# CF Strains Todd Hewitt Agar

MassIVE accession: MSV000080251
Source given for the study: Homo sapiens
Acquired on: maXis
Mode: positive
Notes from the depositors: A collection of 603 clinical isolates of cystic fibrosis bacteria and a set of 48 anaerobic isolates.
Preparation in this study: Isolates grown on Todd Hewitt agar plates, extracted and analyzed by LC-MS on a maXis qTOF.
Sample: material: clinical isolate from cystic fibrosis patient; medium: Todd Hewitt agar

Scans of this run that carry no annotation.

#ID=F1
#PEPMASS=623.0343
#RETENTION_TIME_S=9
m/z Intensity
270.9482 0.32
291.9995 0.32
293.1352 0.35
330.9559 0.34
331.9512 0.39
395.9595 0.25
414.9615 0.23
415.9673 0.39
421.8649 0.32
460.9354 0.33
475.9939 0.37
477.9807 0.27
540.0045 0.28
623.0331 1.00
//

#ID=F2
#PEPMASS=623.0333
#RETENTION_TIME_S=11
m/z Intensity
275.0733 0.28
393.9656 0.27
455.9936 0.41
476.0024 0.28
540.0062 0.80
558.0123 0.19
623.0331 1.00
//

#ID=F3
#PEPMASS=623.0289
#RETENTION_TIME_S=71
m/z Intensity
103.0130 0.59
135.0104 0.47
181.0971 0.53
213.1047 0.46
233.1615 0.47
286.0749 0.50
291.9519 0.47
336.9608 0.50
406.1551 0.55
417.0807 0.50
455.9934 0.75
490.1987 0.56
540.0270 1.00
623.0306 0.77
//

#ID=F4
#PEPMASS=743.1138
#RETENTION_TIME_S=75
m/z Intensity
105.0687 0.34
122.0981 0.30
212.1509 0.14
358.9213 0.12
372.0706 0.15
418.1816 0.15
477.5567 0.18
506.0687 0.12
572.0775 0.13
589.6171 0.15
605.9086 0.15
622.0332 1.00
623.0245 0.18
728.2026 0.13
//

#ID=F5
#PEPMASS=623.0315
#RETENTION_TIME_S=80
m/z Intensity
135.0750 0.44
227.9126 0.43
294.1467 0.46
318.1245 0.53
327.1584 0.43
392.0293 0.44
455.9834 0.47
475.9901 0.48
523.1732 0.57
540.0148 1.00
541.0053 0.58
606.5790 0.50
614.0783 0.43
623.0342 0.53
//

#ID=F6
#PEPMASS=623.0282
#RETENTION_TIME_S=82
m/z Intensity
167.1163 0.51
294.1705 0.37
356.0945 0.46
362.9092 0.40
396.1334 0.39
434.9113 0.39
437.3649 0.39
445.5220 0.43
446.2482 0.40
478.9347 0.43
520.5891 0.44
540.0121 0.61
558.0130 0.39
623.0366 1.00
//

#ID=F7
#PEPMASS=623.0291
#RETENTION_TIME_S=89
m/z Intensity
185.9496 0.38
250.1082 0.51
290.9265 0.38
315.9474 0.38
366.1960 0.38
381.0117 0.40
413.9883 0.75
414.1137 0.38
435.9813 0.38
442.9951 0.44
515.0428 0.38
540.0052 0.46
558.2443 0.46
623.0299 1.00
//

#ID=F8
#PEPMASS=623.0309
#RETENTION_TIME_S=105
m/z Intensity
183.1465 0.35
352.0880 0.41
366.1580 0.33
371.9667 0.41
429.2747 0.34
438.0468 0.34
470.5403 0.40
494.9853 0.45
532.4761 0.38
540.0053 0.74
541.0040 0.40
558.0134 0.37
620.8108 0.35
623.0345 1.00
//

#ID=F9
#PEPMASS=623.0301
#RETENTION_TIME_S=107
m/z Intensity
115.0348 0.56
125.9943 0.61
139.9939 0.65
207.9445 0.57
285.9451 0.64
310.0218 0.89
332.9441 0.57
478.0042 0.59
490.8765 0.95
540.0139 0.59
541.0291 0.59
558.0211 0.81
575.1865 1.00
623.0269 0.90
//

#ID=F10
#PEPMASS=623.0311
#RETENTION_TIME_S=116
m/z Intensity
179.0161 0.41
188.0729 0.40
288.1462 0.38
312.9477 0.46
326.1630 0.36
414.0167 0.43
416.9707 0.42
436.2180 0.36
456.0015 0.42
540.0046 0.95
552.1224 0.36
558.0094 0.56
558.0157 0.53
623.0219 1.00
//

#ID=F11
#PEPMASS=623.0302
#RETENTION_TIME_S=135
m/z Intensity
301.1431 0.50
354.9701 0.56
365.1357 0.77
366.0213 0.60
370.9784 0.63
373.9654 0.60
430.0867 0.56
452.8573 0.63
477.9923 0.69
478.9696 0.54
492.8031 0.51
540.0908 0.71
550.2419 0.59
623.0372 1.00
//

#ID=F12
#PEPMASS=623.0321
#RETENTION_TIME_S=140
m/z Intensity
170.0614 0.40
177.0429 0.41
241.1421 0.44
274.9283 0.41
306.9283 0.49
313.1834 0.45
354.7791 0.46
363.3184 0.44
415.9636 0.82
437.0615 0.50
540.0050 0.89
541.0239 0.44
558.0106 1.00
623.0317 0.48
//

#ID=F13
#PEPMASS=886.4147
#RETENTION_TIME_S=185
m/z Intensity
324.1501 0.12
410.2401 0.11
437.2356 0.18
551.2738 0.16
573.2831 0.10
635.2997 0.15
652.3330 0.13
653.3065 0.31
654.3069 0.22
670.3399 1.00
671.3439 0.58
672.3389 0.10
868.4153 0.12
886.4114 0.59
//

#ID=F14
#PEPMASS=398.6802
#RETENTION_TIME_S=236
m/z Intensity
185.0999 0.15
221.0913 0.21
222.1440 0.15
229.1532 0.38
262.1152 0.18
284.1440 0.14
319.6609 0.13
326.1418 1.00
335.1505 0.14
342.1353 0.18
349.1490 0.27
389.6847 0.31
395.1954 0.16
398.6763 0.40
//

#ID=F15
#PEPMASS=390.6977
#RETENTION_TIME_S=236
m/z Intensity
120.0783 0.51
129.1006 0.41
136.0775 0.34
143.1173 1.00
149.0193 0.97
171.1125 0.45
173.0788 0.33
217.1347 0.34
227.1079 0.55
267.0984 0.43
285.1125 0.42
329.1727 0.31
344.1830 0.39
382.1689 0.37
//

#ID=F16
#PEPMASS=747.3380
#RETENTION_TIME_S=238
m/z Intensity
130.0875 0.10
147.1142 0.09
183.1478 0.11
186.1210 0.12
226.1529 0.15
229.1557 0.15
244.1647 0.90
326.1710 0.11
357.1091 0.26
358.1183 0.10
417.5020 0.09
489.2791 0.12
568.2506 0.20
747.3350 1.00
//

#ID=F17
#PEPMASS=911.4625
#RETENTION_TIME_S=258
m/z Intensity
158.0976 0.03
205.1301 0.03
331.9577 0.03
339.2557 0.03
345.1875 0.03
474.2792 0.03
534.3260 0.03
584.3279 0.03
589.3287 0.03
628.3470 0.04
798.3843 0.04
890.5074 0.03
908.4683 0.03
911.4617 1.00
//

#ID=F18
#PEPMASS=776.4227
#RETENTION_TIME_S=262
m/z Intensity
154.0841 0.21
229.1574 0.20
230.1096 0.30
245.1128 1.00
246.1153 0.20
473.2759 0.30
474.2820 0.24
583.3212 0.31
584.3360 0.27
626.3569 0.31
627.3566 0.38
707.4029 0.27
707.4155 0.39
725.4110 0.96
//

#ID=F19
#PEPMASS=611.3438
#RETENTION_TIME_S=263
m/z Intensity
101.0730 0.18
130.0511 0.14
195.0861 0.16
213.1229 0.19
227.1207 0.14
245.1113 1.00
263.1544 0.15
296.1955 0.33
395.2726 0.16
425.2567 0.17
456.2774 0.20
469.2257 0.19
495.7416 0.15
583.3156 0.25
//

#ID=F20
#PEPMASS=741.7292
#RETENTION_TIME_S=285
m/z Intensity
120.1170 0.17
133.0652 0.16
155.1156 0.18
200.1387 1.00
228.1331 0.45
245.1123 0.15
354.7184 0.15
387.1982 0.16
474.7440 0.15
481.9970 0.18
584.7552 0.15
591.8431 0.16
666.3372 0.16
666.6945 0.15
//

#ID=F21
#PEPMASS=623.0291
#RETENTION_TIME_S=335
m/z Intensity
95.0268 0.27
210.9768 0.25
215.1115 0.26
265.1869 0.26
342.9201 0.21
399.1182 0.25
413.2777 0.22
441.0435 0.22
451.1116 0.24
478.9824 0.22
540.0034 0.22
558.0298 0.33
621.4200 1.00
623.0273 0.50
//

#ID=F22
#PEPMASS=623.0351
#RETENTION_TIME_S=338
m/z Intensity
132.9946 0.14
164.9239 0.14
168.0970 0.14
386.8824 0.21
391.0029 0.17
399.0942 0.13
413.2743 0.13
413.3137 0.13
417.1986 0.16
485.0364 0.14
497.2486 0.14
513.2495 0.17
621.4183 1.00
623.0268 0.21
//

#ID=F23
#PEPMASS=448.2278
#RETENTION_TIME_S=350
m/z Intensity
73.8959 0.06
105.0701 0.10
107.0918 0.06
133.0647 1.00
134.0703 0.06
135.1647 0.06
215.0877 0.06
234.1301 0.07
297.1363 0.12
312.9521 0.06
339.9987 0.06
350.1317 0.08
350.2619 0.06
445.2667 0.06
//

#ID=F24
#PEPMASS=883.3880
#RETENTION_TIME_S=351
m/z Intensity
185.0427 0.12
297.1391 0.18
366.1809 0.11
401.4290 0.13
415.0084 0.11
453.1886 1.00
454.1996 0.16
455.1867 0.17
471.5672 0.16
673.5729 0.11
810.9886 0.12
845.0399 0.13
852.2092 0.12
873.1469 0.13
//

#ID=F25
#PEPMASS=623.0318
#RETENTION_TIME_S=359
m/z Intensity
149.0160 0.39
168.0631 0.44
231.0985 0.46
373.2672 0.43
393.9729 0.44
415.9723 0.58
417.9411 0.45
506.2333 0.40
522.5497 0.42
540.0079 1.00
540.0854 0.47
558.0091 0.46
621.4297 0.45
623.0317 0.44
//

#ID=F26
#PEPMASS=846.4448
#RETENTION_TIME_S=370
m/z Intensity
119.0839 0.20
135.0807 0.10
135.1030 0.08
169.0205 0.08
281.1425 0.17
289.8051 0.09
415.2107 0.35
416.2227 0.10
437.1940 1.00
438.1917 0.18
454.1773 0.07
511.1292 0.08
577.5096 0.08
707.8583 0.09
//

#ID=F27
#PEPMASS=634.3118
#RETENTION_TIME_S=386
m/z Intensity
95.0868 0.15
97.1076 0.14
123.1179 0.14
151.1655 0.13
206.0109 0.15
309.0168 0.12
309.9023 0.15
327.9603 0.13
339.1349 0.12
339.2883 1.00
340.2952 0.45
361.2217 0.12
446.8526 0.16
480.6671 0.11
//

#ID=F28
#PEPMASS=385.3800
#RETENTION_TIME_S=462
m/z Intensity
95.0879 0.10
124.8984 0.12
150.0617 0.10
184.9888 0.10
207.0055 0.08
209.0872 0.06
227.7807 0.08
311.2903 0.08
324.3246 1.00
325.3291 0.19
325.3991 0.08
326.3358 0.05
365.0296 0.05
383.2974 0.11
//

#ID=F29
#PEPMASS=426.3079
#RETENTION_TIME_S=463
m/z Intensity
95.0849 0.89
101.0631 0.75
177.0879 0.66
194.9558 0.75
267.1588 0.66
269.1478 0.88
294.9586 0.71
299.2490 0.69
313.2090 0.71
324.3228 1.00
338.2828 0.67
341.7138 0.73
371.1414 0.92
424.3178 0.71
//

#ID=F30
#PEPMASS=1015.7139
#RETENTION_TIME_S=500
m/z Intensity
150.0638 0.11
216.9228 0.11
252.9392 0.13
295.1393 0.13
311.2546 0.12
338.3410 0.11
355.2461 0.14
355.2980 0.13
489.2783 0.12
674.5012 0.12
685.4311 1.00
686.4430 0.24
686.8813 0.13
713.5291 0.12
//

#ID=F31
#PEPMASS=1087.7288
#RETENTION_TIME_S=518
m/z Intensity
150.0319 0.04
151.1125 0.04
171.1462 0.04
210.2147 0.04
272.7695 0.04
274.2917 0.03
387.7848 0.04
421.2608 0.07
425.2851 1.00
426.2899 0.24
426.3789 0.04
427.2946 0.10
686.4351 0.05
788.7845 0.04
//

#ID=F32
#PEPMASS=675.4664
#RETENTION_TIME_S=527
m/z Intensity
120.9923 0.15
203.1560 0.14
244.8696 0.14
284.2596 0.14
337.2556 0.14
361.1913 0.13
456.7483 0.14
495.2686 0.38
527.0945 0.15
551.3269 0.29
607.3856 0.22
616.3651 0.16
663.4366 0.26
675.4681 1.00
//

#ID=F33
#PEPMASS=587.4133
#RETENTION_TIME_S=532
m/z Intensity
95.0850 0.13
110.0330 0.13
129.1077 0.11
179.1015 0.12
238.9707 0.13
269.0828 0.11
302.9778 0.12
305.2589 0.12
345.2029 0.14
393.2229 0.11
493.1608 0.11
584.3812 0.13
585.3528 0.14
587.4113 1.00
//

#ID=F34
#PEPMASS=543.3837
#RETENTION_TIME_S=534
m/z Intensity
121.1059 0.09
146.9844 0.11
151.1468 0.07
161.0177 0.09
163.1055 0.08
184.0647 0.08
243.1584 0.08
293.1886 0.08
311.2951 0.08
372.1692 0.08
423.3591 0.08
454.7109 0.09
475.7108 0.08
543.3844 1.00
//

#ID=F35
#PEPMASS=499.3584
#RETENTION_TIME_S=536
m/z Intensity
96.9274 0.06
125.1315 0.07
134.1108 0.08
141.1273 0.07
184.8884 0.07
243.1184 0.07
278.1644 0.07
335.2218 0.11
391.7061 0.07
417.8070 0.07
496.3215 0.08
496.8132 0.07
497.2697 0.07
499.3578 1.00
//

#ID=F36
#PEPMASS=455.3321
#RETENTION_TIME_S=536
m/z Intensity
101.0630 0.09
111.0674 0.09
135.1141 0.08
167.0698 0.08
213.1159 0.08
227.1956 0.08
247.0771 0.10
256.2284 0.10
301.1289 0.08
309.1853 0.07
327.1544 0.09
336.0339 0.09
411.2784 0.08
455.3329 1.00
//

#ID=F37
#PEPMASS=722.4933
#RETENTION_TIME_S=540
m/z Intensity
109.1069 0.02
495.2683 0.04
551.3296 0.09
552.3303 0.05
607.3926 0.10
608.3968 0.04
663.4520 0.07
664.4532 0.03
685.4365 1.00
686.4422 0.12
//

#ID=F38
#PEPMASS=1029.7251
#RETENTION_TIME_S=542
m/z Intensity
271.8640 0.05
362.0035 0.05
364.2233 0.05
365.1333 0.10
366.2292 0.05
367.2808 1.00
368.2821 0.24
368.4288 0.06
369.2573 0.06
369.2869 0.06
369.3845 0.05
685.4342 0.42
686.4414 0.19
687.4473 0.10
//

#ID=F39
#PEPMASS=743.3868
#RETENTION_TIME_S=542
m/z Intensity
95.0885 0.15
145.0984 0.16
195.0053 0.19
333.1497 0.15
551.5114 0.19
599.5011 0.17
603.5385 0.19
605.5397 0.19
685.4354 1.00
686.4296 0.47
687.4364 0.35
703.4371 0.16
718.5279 0.15
740.5178 0.20
//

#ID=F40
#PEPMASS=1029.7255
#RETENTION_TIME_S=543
m/z Intensity
333.2404 0.08
363.2136 0.08
365.1316 0.22
365.1872 0.08
365.2341 0.11
367.2788 1.00
368.2251 0.08
368.2806 0.45
368.4264 0.11
484.1811 0.08
685.4323 0.50
686.4347 0.21
686.5466 0.08
687.4411 0.13
//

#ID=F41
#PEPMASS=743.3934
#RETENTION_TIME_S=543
m/z Intensity
195.0025 0.17
199.1830 0.13
272.0574 0.11
290.9462 0.13
381.2902 0.13
521.8491 0.13
551.4981 0.14
603.5343 0.15
604.5294 0.12
664.4647 0.11
685.4324 1.00
686.4348 0.43
689.3518 0.13
740.5040 0.12
//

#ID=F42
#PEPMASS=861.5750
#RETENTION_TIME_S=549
m/z Intensity
178.1077 0.13
199.1305 1.00
200.1298 0.31
268.2743 0.11
308.3680 0.12
383.3006 0.13
446.7224 0.11
501.9754 0.13
608.3879 0.13
643.1081 0.15
685.4344 0.16
686.4346 0.13
687.4436 0.14
775.5428 0.11
//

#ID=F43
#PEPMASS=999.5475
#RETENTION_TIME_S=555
m/z Intensity
176.1026 0.07
216.9232 0.08
226.1932 0.07
242.8455 0.11
282.8159 0.07
284.9227 0.07
293.0500 0.08
337.1044 1.00
337.2928 0.09
338.1062 0.14
341.3039 0.08
663.4510 0.07
685.4365 0.14
686.4318 0.23
//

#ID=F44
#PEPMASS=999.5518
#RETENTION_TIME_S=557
m/z Intensity
151.0983 0.08
244.8515 0.09
284.8144 0.08
290.2525 0.09
337.1037 1.00
337.1977 0.09
338.1051 0.33
339.1077 0.09
340.4070 0.09
341.2562 0.10
342.2617 0.08
685.4404 0.28
689.6988 0.08
996.7969 0.08
//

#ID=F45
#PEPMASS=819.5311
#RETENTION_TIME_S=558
m/z Intensity
108.0919 0.14
120.9639 0.11
157.0842 0.79
158.0864 0.25
184.0740 0.23
206.0568 0.14
325.3163 0.11
447.2314 0.11
459.3017 0.13
685.4381 1.00
686.4428 0.45
687.4413 0.19
688.3782 0.11
817.5213 0.11
//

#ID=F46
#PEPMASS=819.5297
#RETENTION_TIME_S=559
m/z Intensity
95.9923 0.12
117.0950 0.10
156.8803 0.08
157.0830 0.73
159.0866 0.10
184.0743 0.22
184.1352 0.09
338.9705 0.08
531.3713 0.10
576.5027 0.08
663.4780 0.10
665.4696 0.08
685.4360 1.00
686.4373 0.37
//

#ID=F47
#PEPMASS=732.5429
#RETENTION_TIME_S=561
m/z Intensity
118.0974 0.18
185.0860 0.15
279.2733 0.14
317.1820 0.15
437.3649 0.14
511.0536 0.17
591.5373 0.24
592.5343 0.17
607.4016 0.30
687.4418 1.00
687.5386 0.21
688.4438 0.86
689.4418 0.18
729.4366 0.15
//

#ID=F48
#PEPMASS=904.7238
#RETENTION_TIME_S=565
m/z Intensity
102.0508 0.14
236.0817 0.15
239.0938 0.14
241.1069 0.25
241.1782 0.20
242.1497 0.15
242.2838 1.00
245.0994 0.19
247.1651 0.14
607.3920 0.19
608.3828 0.19
663.4575 0.14
686.4306 0.18
904.7360 0.14
//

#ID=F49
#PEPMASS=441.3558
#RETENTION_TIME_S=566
m/z Intensity
83.1000 0.14
109.1050 0.14
127.1456 0.11
135.1259 0.15
153.0571 0.13
162.0491 0.13
210.9655 0.11
225.1272 0.13
240.2294 0.11
247.2402 0.13
264.0521 0.15
356.3500 0.11
438.5096 0.24
441.3504 1.00
//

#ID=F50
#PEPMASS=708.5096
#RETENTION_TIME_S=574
m/z Intensity
108.0855 0.08
363.1813 0.11
439.2046 0.12
495.2649 0.45
496.2680 0.30
497.2648 0.14
551.3275 1.00
552.3300 0.29
553.3293 0.17
607.3917 0.91
608.3929 0.35
663.4507 0.80
664.4552 0.38
687.4626 0.10
//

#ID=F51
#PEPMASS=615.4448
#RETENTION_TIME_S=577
m/z Intensity
103.0793 0.12
226.0403 0.11
314.3026 0.11
329.2547 0.11
331.1684 0.16
333.1937 0.13
422.2394 0.10
484.3655 0.10
499.6883 0.10
542.0550 0.10
543.3981 0.10
576.9984 0.10
609.7841 0.11
615.4418 1.00
//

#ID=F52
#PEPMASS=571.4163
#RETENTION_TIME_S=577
m/z Intensity
103.0713 0.08
144.0804 0.06
148.9553 0.07
162.0512 0.06
200.1271 0.10
351.0364 0.06
403.2009 0.06
417.2381 0.06
421.7657 0.08
463.2503 0.06
472.7933 0.06
490.0391 0.06
569.3170 0.11
571.4171 1.00
//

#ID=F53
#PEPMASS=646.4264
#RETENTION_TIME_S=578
m/z Intensity
223.0941 0.19
234.1459 0.13
260.1797 0.13
262.1413 0.19
280.1595 0.15
392.2765 0.13
403.1958 0.15
404.1973 0.17
459.2607 0.14
474.2732 0.12
515.3246 0.13
534.3023 0.14
586.4116 0.43
646.4273 1.00
//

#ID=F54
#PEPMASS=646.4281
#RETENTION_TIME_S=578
m/z Intensity
141.1321 0.09
151.1104 0.07
281.1597 0.07
285.1338 0.07
362.1482 0.07
459.2577 0.11
467.2042 0.07
534.3008 0.10
535.2980 0.17
586.4047 0.22
589.5151 0.07
642.4128 0.11
643.4360 0.12
646.4306 1.00
//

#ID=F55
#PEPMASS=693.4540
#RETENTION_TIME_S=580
m/z Intensity
84.0777 0.07
130.0875 0.06
143.1111 0.06
166.1053 0.07
211.0941 0.11
355.2735 0.06
495.2696 0.11
505.3440 0.20
551.3227 0.11
607.3864 0.15
608.3987 0.10
691.4630 0.13
691.5504 0.09
693.4557 1.00
//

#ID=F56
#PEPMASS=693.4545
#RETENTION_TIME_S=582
m/z Intensity
80.9448 0.15
149.1155 0.15
155.0307 0.14
177.1141 0.16
379.2286 0.15
437.2120 0.24
551.3168 0.20
607.3794 0.17
663.4578 0.18
689.4454 0.27
690.4474 0.22
690.5208 0.18
691.4654 0.19
693.4554 1.00
//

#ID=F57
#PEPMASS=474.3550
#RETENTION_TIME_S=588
m/z Intensity
116.0562 0.11
126.1298 0.13
128.0032 0.11
184.8860 0.11
250.1059 0.18
283.2607 0.11
324.3025 0.11
361.1979 0.12
362.2285 0.37
363.2354 0.14
365.1946 0.15
414.2758 0.15
471.3242 0.12
474.3540 1.00
//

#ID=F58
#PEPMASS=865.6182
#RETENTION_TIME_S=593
m/z Intensity
83.0889 0.18
191.2016 0.15
199.1268 0.28
201.0675 0.21
201.2395 0.16
214.1356 0.16
273.2559 0.18
413.2636 0.15
414.1900 0.16
414.2669 0.19
474.3766 0.19
685.4282 0.17
862.6975 0.16
865.6157 1.00
//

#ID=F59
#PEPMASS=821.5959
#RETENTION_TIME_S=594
m/z Intensity
133.0960 0.14
156.1383 0.19
158.0977 0.13
175.0935 0.12
186.1204 0.12
200.1245 0.13
685.4305 0.18
686.4361 0.21
688.4351 0.14
706.5285 0.19
818.6492 0.27
818.8784 0.13
819.6488 0.25
821.5939 1.00
//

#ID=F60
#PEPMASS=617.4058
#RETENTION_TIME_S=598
m/z Intensity
101.0969 0.15
135.0955 0.16
166.1768 0.15
177.1194 0.15
206.1333 0.14
225.9387 0.18
332.2510 0.17
380.8058 0.14
388.2983 0.17
499.1154 0.14
614.4124 0.22
615.5150 0.15
615.5746 0.47
617.4012 1.00
//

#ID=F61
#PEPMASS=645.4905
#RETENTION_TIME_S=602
m/z Intensity
82.9496 0.08
87.0480 0.09
108.0919 0.08
215.1261 0.07
219.0245 0.07
235.1305 0.07
281.1467 0.11
301.2120 0.07
389.2866 0.07
401.7278 0.08
423.1761 0.11
491.2860 0.09
643.4716 0.08
645.4886 1.00
//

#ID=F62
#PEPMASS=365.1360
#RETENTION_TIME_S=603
m/z Intensity
79.0531 0.74
96.9197 0.91
109.0986 1.00
182.8964 0.89
183.1815 0.67
211.1472 0.83
223.1063 1.00
260.1929 0.61
276.1063 0.62
307.1093 0.92
307.1964 0.74
320.1131 0.58
335.1166 0.88
349.3555 0.71
//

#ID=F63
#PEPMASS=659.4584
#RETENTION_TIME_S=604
m/z Intensity
215.1461 0.14
223.1394 0.17
257.0976 0.14
439.2005 0.23
487.3148 0.25
493.2565 0.15
495.2621 1.00
547.3407 0.17
551.3331 0.80
577.4600 0.16
599.4340 0.23
607.3895 0.40
657.3513 0.15
659.4601 0.89
//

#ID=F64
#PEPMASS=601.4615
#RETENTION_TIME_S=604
m/z Intensity
163.0776 0.09
186.1201 0.10
267.2622 0.08
284.8145 0.14
293.1036 0.12
314.9830 0.10
318.9611 0.09
342.6655 0.09
421.2635 0.12
467.9728 0.08
556.8539 0.09
561.3524 0.09
598.2780 0.08
601.4615 1.00
//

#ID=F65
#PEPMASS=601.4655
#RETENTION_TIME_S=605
m/z Intensity
175.1437 0.06
196.0982 0.07
196.8645 0.06
226.1153 0.07
229.2048 0.06
233.1461 0.06
339.2963 0.06
348.1526 0.06
428.4555 0.06
433.2089 0.06
446.2817 0.07
580.5383 0.07
598.9152 0.06
601.4622 1.00
//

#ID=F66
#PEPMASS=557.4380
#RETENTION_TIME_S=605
m/z Intensity
106.9643 0.05
123.0831 0.05
157.1244 0.05
183.0658 0.04
213.2177 0.04
421.2410 0.06
487.3020 0.06
509.4189 0.04
515.3227 0.04
542.7549 0.05
554.3481 0.04
554.9006 0.06
555.4908 0.05
557.4393 1.00
//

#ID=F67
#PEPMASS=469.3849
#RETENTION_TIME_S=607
m/z Intensity
116.0560 0.08
139.1436 0.05
147.1341 0.06
161.1290 0.07
250.1804 0.06
283.2603 0.05
288.0211 0.05
311.1635 0.05
313.0916 0.06
388.1731 0.06
457.4371 0.05
466.2376 0.05
467.2211 0.07
469.3838 1.00
//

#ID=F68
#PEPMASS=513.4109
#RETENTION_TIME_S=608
m/z Intensity
161.1337 0.03
251.1588 0.02
256.2639 0.03
261.1230 0.02
262.1423 0.02
262.9959 0.02
283.2628 0.03
345.1620 0.02
369.2143 0.02
372.1652 0.02
439.0948 0.02
457.2984 0.03
479.9258 0.02
513.4109 1.00
//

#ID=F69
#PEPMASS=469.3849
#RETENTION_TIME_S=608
m/z Intensity
79.0565 0.04
95.0866 0.03
101.0568 0.03
169.1056 0.03
196.0504 0.03
235.7419 0.03
255.2425 0.03
258.7224 0.03
355.3549 0.03
420.0116 0.03
447.7390 0.04
452.4009 0.03
467.2050 0.03
469.3838 1.00
//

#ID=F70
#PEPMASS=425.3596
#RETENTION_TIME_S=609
m/z Intensity
141.0851 0.07
160.1265 0.06
163.1492 0.05
173.0793 0.08
200.0038 0.07
205.0821 0.06
225.1212 0.06
247.8969 0.05
291.3272 0.05
324.3156 0.05
341.6920 0.06
354.1467 0.06
423.3219 0.07
425.3589 1.00
//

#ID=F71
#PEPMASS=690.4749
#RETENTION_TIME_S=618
m/z Intensity
117.0930 0.05
157.1227 0.05
181.0785 0.05
206.1370 0.10
308.1523 0.07
331.2454 0.05
454.0389 0.06
633.4167 0.05
671.2595 0.05
676.9163 0.06
687.4608 0.14
688.4764 1.00
688.5489 0.06
690.4826 0.20
//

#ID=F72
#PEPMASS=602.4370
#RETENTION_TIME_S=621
m/z Intensity
54.9656 0.13
189.0553 0.14
207.0720 0.13
371.1576 0.14
376.1720 0.13
403.3544 0.15
471.3722 0.14
490.3094 0.24
493.2732 0.14
545.3910 0.13
545.4481 0.12
599.4461 0.14
600.4225 0.21
602.4368 1.00
//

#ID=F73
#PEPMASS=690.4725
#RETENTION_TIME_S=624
m/z Intensity
215.1427 0.15
230.1377 0.17
275.2238 0.10
284.2003 0.11
298.1204 0.10
420.7690 0.09
467.2452 0.10
646.3787 0.14
686.4466 0.13
687.4570 0.17
687.9474 0.11
688.4719 1.00
688.5546 0.13
690.4622 0.28
//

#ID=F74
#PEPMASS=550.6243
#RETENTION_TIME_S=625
m/z Intensity
88.0755 0.11
115.0768 0.12
175.1269 0.09
177.1108 0.10
188.0979 0.09
230.1919 0.09
235.1649 0.09
278.1700 0.10
341.3594 0.10
371.1602 0.09
380.0212 0.10
547.4399 0.10
548.3660 0.10
550.6262 1.00
//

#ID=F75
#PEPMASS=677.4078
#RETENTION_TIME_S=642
m/z Intensity
79.0638 0.21
165.0515 0.14
176.0657 0.16
211.0290 0.15
215.1526 0.16
243.1716 0.14
248.9937 0.15
502.9878 0.21
561.3917 0.17
607.4105 0.23
646.3241 0.14
675.4291 0.14
675.5073 0.14
677.4071 1.00
//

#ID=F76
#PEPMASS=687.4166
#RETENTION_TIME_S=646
m/z Intensity
102.0668 0.05
117.0907 0.08
163.0475 0.06
190.8996 0.06
200.1218 0.07
214.1156 0.06
331.1689 0.05
336.8109 0.06
403.0198 0.06
559.5153 0.07
591.6024 0.05
649.3953 0.07
685.4340 0.37
687.4149 1.00
//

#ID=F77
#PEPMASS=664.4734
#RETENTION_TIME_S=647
m/z Intensity
99.0805 0.15
117.0864 0.16
185.1401 0.20
203.1280 0.16
206.1424 0.15
215.1466 0.34
244.1613 0.16
418.9338 0.15
492.5515 0.16
537.5250 0.17
607.3870 0.18
661.5542 0.15
662.4914 0.43
664.4713 1.00
//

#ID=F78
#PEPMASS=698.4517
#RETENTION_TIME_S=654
m/z Intensity
117.1165 0.57
200.1224 0.62
215.1475 0.64
258.1543 0.79
287.1819 0.62
302.2168 0.62
349.2552 0.56
353.2155 0.54
370.2626 0.59
371.2119 0.53
376.2270 0.58
417.2469 0.59
695.5186 0.67
698.4529 1.00
//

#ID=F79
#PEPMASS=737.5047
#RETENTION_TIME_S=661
m/z Intensity
186.1271 0.17
215.1580 0.25
239.0928 0.25
438.2878 0.21
553.4010 0.18
567.3270 0.23
624.3977 0.26
675.6169 0.17
734.0002 0.28
734.4916 0.32
734.5405 0.26
735.4514 0.73
735.4979 1.00
737.5109 0.51
//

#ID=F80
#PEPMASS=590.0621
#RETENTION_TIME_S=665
m/z Intensity
117.0904 0.14
180.1105 0.11
228.8130 0.13
232.0083 0.14
233.1706 0.15
265.1569 0.11
307.2058 0.11
310.9033 0.11
317.1951 0.11
473.7915 0.11
587.5474 0.59
588.3817 0.17
588.5498 1.00
590.0681 0.19
//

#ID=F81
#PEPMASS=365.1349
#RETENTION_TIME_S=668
m/z Intensity
83.0904 0.57
116.1048 0.67
120.0425 0.48
128.0610 1.00
195.0603 0.85
196.8747 0.48
220.0248 0.63
224.1486 0.73
235.2227 0.59
257.2626 0.44
297.1736 0.74
300.2108 0.40
312.3450 0.57
365.1375 0.52
//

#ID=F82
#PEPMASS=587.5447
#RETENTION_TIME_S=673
m/z Intensity
140.0663 0.11
185.8948 0.11
200.9572 0.12
203.0224 0.11
256.8199 0.13
282.8148 0.10
292.1918 0.11
338.9657 0.11
345.9331 0.10
383.3306 0.11
545.8604 0.12
554.5943 0.11
585.4169 0.10
587.5428 1.00
//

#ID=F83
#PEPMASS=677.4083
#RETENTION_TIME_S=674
m/z Intensity
150.9267 0.18
175.1034 0.17
179.1513 0.19
219.1649 0.18
280.9524 0.22
293.2053 0.17
310.3881 0.19
365.1304 0.19
541.4154 0.17
551.3331 0.30
607.3939 0.19
639.7079 0.18
675.4671 0.19
677.4004 1.00
//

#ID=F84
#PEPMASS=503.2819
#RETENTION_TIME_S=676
m/z Intensity
105.0709 0.18
135.0105 0.12
175.0356 0.13
213.1131 0.12
230.9898 0.11
252.8698 0.12
277.0628 0.13
339.1168 0.13
445.4126 0.12
457.2744 0.51
459.3312 0.12
501.3298 0.11
501.3598 0.29
503.2831 1.00
//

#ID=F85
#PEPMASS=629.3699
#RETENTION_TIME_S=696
m/z Intensity
90.9759 0.14
117.0989 0.15
237.2366 0.13
243.1364 0.15
262.1162 0.13
292.1646 0.15
332.0401 0.13
411.1645 0.15
470.1636 0.14
551.3827 0.16
612.7563 0.15
627.4387 0.14
627.5168 0.17
629.3694 1.00
//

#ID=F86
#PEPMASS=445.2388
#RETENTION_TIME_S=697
m/z Intensity
96.9193 0.13
149.0205 0.14
176.0681 0.16
192.9479 0.13
234.9366 0.14
287.1674 0.14
300.1595 0.13
341.1966 0.19
343.1656 0.12
399.2281 0.15
401.2643 0.12
442.4039 0.19
443.3325 0.13
445.2355 1.00
//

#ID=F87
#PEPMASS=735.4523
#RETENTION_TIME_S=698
m/z Intensity
86.0967 0.16
102.0930 0.18
102.1312 0.14
130.1594 0.26
283.2694 0.14
288.1964 0.18
309.2769 0.24
457.3319 0.15
513.3173 0.15
551.4018 0.15
631.3919 0.14
731.5330 0.14
733.5283 0.21
735.4573 1.00
//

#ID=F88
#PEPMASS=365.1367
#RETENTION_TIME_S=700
m/z Intensity
95.0523 1.00
120.8573 0.78
183.1862 0.73
212.2355 0.92
228.8385 0.38
251.0311 0.75
261.0731 0.44
264.1173 0.60
321.1322 0.59
324.3321 0.81
347.1679 0.71
348.1649 0.90
349.3179 0.86
365.1330 0.57
//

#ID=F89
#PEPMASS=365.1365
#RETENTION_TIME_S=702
m/z Intensity
158.9794 0.93
161.0173 0.82
185.1705 0.82
229.0371 1.00
282.1786 0.68
330.3204 0.98
349.6875 0.53
351.0159 0.47
351.7239 0.58
363.1528 0.62
//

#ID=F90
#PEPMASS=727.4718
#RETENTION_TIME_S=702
m/z Intensity
87.0476 0.68
150.0572 0.50
233.1864 0.56
244.1787 0.61
273.1653 0.43
274.1749 0.49
304.1875 0.46
463.2184 0.53
531.3228 0.60
557.8615 0.45
588.5959 0.49
685.4269 1.00
686.4336 0.89
694.9838 0.47
//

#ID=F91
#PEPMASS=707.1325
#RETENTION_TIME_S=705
m/z Intensity
106.9725 0.16
175.1304 0.15
186.1221 0.17
204.1379 0.15
260.1615 0.15
286.1756 0.21
399.2336 0.15
429.2790 0.15
480.9206 0.19
661.3655 0.16
705.1345 1.00
705.3547 0.17
705.4755 0.16
707.1279 0.67
//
